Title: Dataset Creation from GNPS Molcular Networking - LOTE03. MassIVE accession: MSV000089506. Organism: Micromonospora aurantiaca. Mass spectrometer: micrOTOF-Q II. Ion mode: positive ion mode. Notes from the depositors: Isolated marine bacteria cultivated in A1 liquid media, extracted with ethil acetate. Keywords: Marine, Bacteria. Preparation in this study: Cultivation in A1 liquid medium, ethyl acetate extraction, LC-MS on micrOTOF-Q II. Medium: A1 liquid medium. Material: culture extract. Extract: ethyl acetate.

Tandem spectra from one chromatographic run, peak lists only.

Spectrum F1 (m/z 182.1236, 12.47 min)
{"mz": [91.0499, 95.0525, 103.0518, 104.0560, 107.0599, 109.0609, 111.0520, 121.0643, 122.0643, 126.1012], "intensity": [5454, 6060, 3789, 2727, 3940, 3484, 2727, 10000, 2878, 2954]}

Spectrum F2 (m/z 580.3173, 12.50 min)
{"mz": [105.0727, 134.0977, 261.1560, 275.1755, 276.1779, 287.1019, 312.1606, 467.2351, 468.2257, 580.3139], "intensity": [2158, 2930, 786, 10000, 1793, 1899, 894, 3423, 1044, 2083]}

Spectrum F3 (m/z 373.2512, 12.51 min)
{"mz": [91.0497, 105.0753, 132.0385, 161.1156, 303.2390, 337.0204, 355.2683, 356.2697, 371.2455, 373.2543], "intensity": [3542, 1875, 1320, 3206, 1725, 1655, 9155, 2489, 2593, 10000]}

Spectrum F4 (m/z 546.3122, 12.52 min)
{"mz": [267.1193, 275.1847, 312.1638, 314.1879, 315.1933, 316.1965, 443.2481, 444.2589, 544.3837, 546.3145], "intensity": [339, 248, 171, 3931, 875, 190, 2133, 555, 182, 10000]}

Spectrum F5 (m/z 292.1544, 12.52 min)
{"mz": [104.0642, 110.0538, 130.0796, 186.1835, 255.0740, 257.1323, 274.1404, 275.1757, 276.1985, 290.2006], "intensity": [5000, 3208, 3357, 3433, 3582, 4477, 4028, 10000, 6267, 3656]}

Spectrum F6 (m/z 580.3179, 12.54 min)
{"mz": [105.0708, 134.0991, 162.0975, 261.1583, 275.1770, 276.1809, 467.2360, 481.2468, 482.2520, 580.3168], "intensity": [4321, 10000, 1388, 3335, 5117, 1075, 2047, 3315, 1207, 1259]}

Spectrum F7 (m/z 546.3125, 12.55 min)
{"mz": [126.0644, 130.0664, 134.0989, 267.1261, 274.1929, 314.1877, 315.1904, 443.2493, 444.2540, 546.3120], "intensity": [147, 239, 187, 282, 151, 3096, 640, 2064, 375, 10000]}

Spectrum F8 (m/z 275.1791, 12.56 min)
{"mz": [91.0456, 99.0508, 103.0556, 104.0501, 105.0874, 118.0779, 119.0781, 120.0736, 127.0514, 134.1018], "intensity": [4635, 10000, 3829, 4071, 5806, 2903, 8382, 4153, 3548, 8505]}

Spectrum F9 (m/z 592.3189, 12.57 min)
{"mz": [275.1807, 314.1742, 317.0981, 404.2296, 416.2446, 429.2473, 487.2191, 561.2972, 562.3006, 590.3066], "intensity": [3696, 1879, 1894, 4754, 6386, 5730, 2532, 10000, 4536, 3340]}

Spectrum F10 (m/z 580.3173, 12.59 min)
{"mz": [105.0708, 134.0994, 135.1032, 162.0974, 261.1617, 262.1627, 275.1754, 288.1326, 481.2502, 580.3177], "intensity": [3635, 10000, 1049, 1414, 3088, 683, 765, 739, 2494, 884]}

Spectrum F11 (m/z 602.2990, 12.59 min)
{"mz": [312.1654, 313.1187, 441.2231, 442.2200, 443.2286, 460.2317, 571.2923, 572.2794, 599.3486, 602.3015], "intensity": [2203, 2703, 2120, 10000, 2742, 1823, 1954, 2194, 1862, 9106]}

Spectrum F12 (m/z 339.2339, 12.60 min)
{"mz": [105.0740, 109.0707, 294.1191, 310.1843, 317.1111, 320.1042, 321.0939, 321.2174, 337.2111, 339.2379], "intensity": [1708, 1417, 1666, 1625, 1479, 1375, 1562, 1333, 1542, 10000]}

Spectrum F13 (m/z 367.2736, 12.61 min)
{"mz": [281.1172, 291.0860, 319.1324, 320.1081, 333.0945, 337.1230, 338.1090, 349.1257, 351.1594, 365.2031], "intensity": [3999, 5059, 4765, 3999, 5414, 7528, 4589, 10000, 8237, 8826]}

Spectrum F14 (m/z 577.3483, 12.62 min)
{"mz": [105.0712, 119.0733, 130.0680, 134.0992, 162.0974, 261.1615, 272.1152, 275.1769, 288.1378, 481.2481], "intensity": [2881, 670, 492, 10000, 1410, 3179, 631, 463, 701, 3364]}

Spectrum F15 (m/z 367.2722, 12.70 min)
{"mz": [117.0894, 134.0629, 307.1054, 329.1047, 330.1157, 332.2126, 348.2331, 349.1642, 351.1737, 365.1797], "intensity": [1960, 1830, 1721, 1765, 1699, 1982, 1677, 2703, 10000, 5054]}

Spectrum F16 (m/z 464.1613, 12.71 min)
{"mz": [284.0852, 309.1093, 324.1182, 325.1255, 375.1957, 386.1328, 387.1250, 446.1663, 462.2018, 464.1646], "intensity": [326, 300, 282, 468, 349, 1886, 344, 577, 445, 10000]}

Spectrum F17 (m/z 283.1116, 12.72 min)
{"mz": [91.0535, 104.0581, 117.0594, 118.0683, 120.0410, 128.0497, 129.0397, 146.0641, 265.0970, 266.1029], "intensity": [472, 477, 618, 1267, 595, 3088, 436, 2245, 10000, 1899]}

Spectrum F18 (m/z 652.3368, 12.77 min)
{"mz": [120.0803, 288.1235, 289.1383, 333.1879, 346.1081, 618.2933, 619.3087, 620.3127, 621.3112, 650.3132], "intensity": [8003, 8032, 3518, 4226, 2913, 4148, 4199, 10000, 4067, 3044]}

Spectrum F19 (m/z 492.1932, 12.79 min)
{"mz": [259.0907, 277.0992, 278.1038, 279.1150, 284.1082, 285.0956, 311.1328, 346.1214, 462.2101, 474.1652], "intensity": [4978, 10000, 5366, 4592, 1482, 1516, 3069, 6709, 2786, 3264]}

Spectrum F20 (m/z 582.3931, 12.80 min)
{"mz": [105.0682, 130.0604, 134.1019, 261.1619, 275.1774, 348.1730, 481.2455, 564.3616, 565.3766, 580.3029], "intensity": [5926, 2441, 10000, 7561, 6733, 4165, 6457, 7226, 4165, 6495]}

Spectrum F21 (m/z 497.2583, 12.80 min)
{"mz": [120.0465, 360.2070, 361.1978, 362.1823, 380.1726, 460.2493, 462.2637, 480.2654, 495.2142, 497.2591], "intensity": [399, 2404, 564, 903, 613, 511, 1035, 462, 633, 10000]}

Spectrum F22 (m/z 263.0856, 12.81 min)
{"mz": [92.0480, 94.0618, 101.0662, 111.0468, 120.0628, 122.1077, 127.0627, 191.0766, 245.0798, 246.0401], "intensity": [10000, 8723, 7635, 8362, 7274, 9633, 8362, 8545, 9089, 8001]}

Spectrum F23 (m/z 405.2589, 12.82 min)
{"mz": [91.0505, 138.0517, 291.1760, 371.2506, 372.1453, 375.1263, 386.2357, 387.1405, 388.1302, 403.2287], "intensity": [9393, 7270, 6134, 8864, 6817, 7805, 10000, 6062, 6514, 7347]}

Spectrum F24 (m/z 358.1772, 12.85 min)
{"mz": [90.0271, 121.0703, 143.0712, 270.1025, 316.1352, 339.1082, 340.1633, 341.2183, 356.2404, 358.1721], "intensity": [3142, 3190, 3284, 3381, 5048, 10000, 9049, 5048, 7760, 9855]}

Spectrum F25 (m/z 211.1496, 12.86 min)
{"mz": [94.0363, 98.0665, 105.0598, 107.0777, 114.1029, 115.0568, 116.0587, 131.0871, 139.1307, 140.0560], "intensity": [2094, 6279, 1697, 2925, 1769, 10000, 5522, 1986, 1986, 5234]}

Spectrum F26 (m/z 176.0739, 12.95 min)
{"mz": [94.0250, 95.0521, 102.0453, 103.0556, 104.0611, 105.0671, 106.0623, 115.0533, 116.0664, 130.0681], "intensity": [1157, 920, 2463, 10000, 3501, 3887, 1692, 1543, 979, 1840]}

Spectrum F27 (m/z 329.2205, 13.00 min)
{"mz": [93.0679, 103.0545, 120.0852, 161.1082, 256.0988, 257.1075, 284.0948, 313.1078, 327.1668, 329.2198], "intensity": [1122, 1393, 2773, 2408, 1488, 1180, 1865, 1794, 1984, 10000]}

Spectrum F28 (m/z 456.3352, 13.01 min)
{"mz": [98.0923, 278.1155, 317.1398, 396.3280, 397.3385, 421.2837, 422.1935, 423.2066, 440.2232, 454.2575], "intensity": [2384, 4146, 2704, 9298, 4767, 3145, 10000, 3766, 3305, 3966]}

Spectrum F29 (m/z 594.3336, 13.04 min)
{"mz": [105.0710, 134.0992, 135.1032, 162.0976, 275.1771, 276.1792, 288.1330, 481.2481, 482.2524, 594.3338], "intensity": [3083, 8794, 791, 1589, 10000, 2213, 854, 3696, 1066, 1356]}

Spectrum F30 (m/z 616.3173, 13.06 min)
{"mz": [269.1591, 275.1747, 313.1169, 440.2177, 455.2445, 456.2375, 457.2437, 585.2916, 586.2975, 616.3127], "intensity": [835, 1597, 2935, 724, 1921, 6323, 1368, 1260, 1113, 10000]}
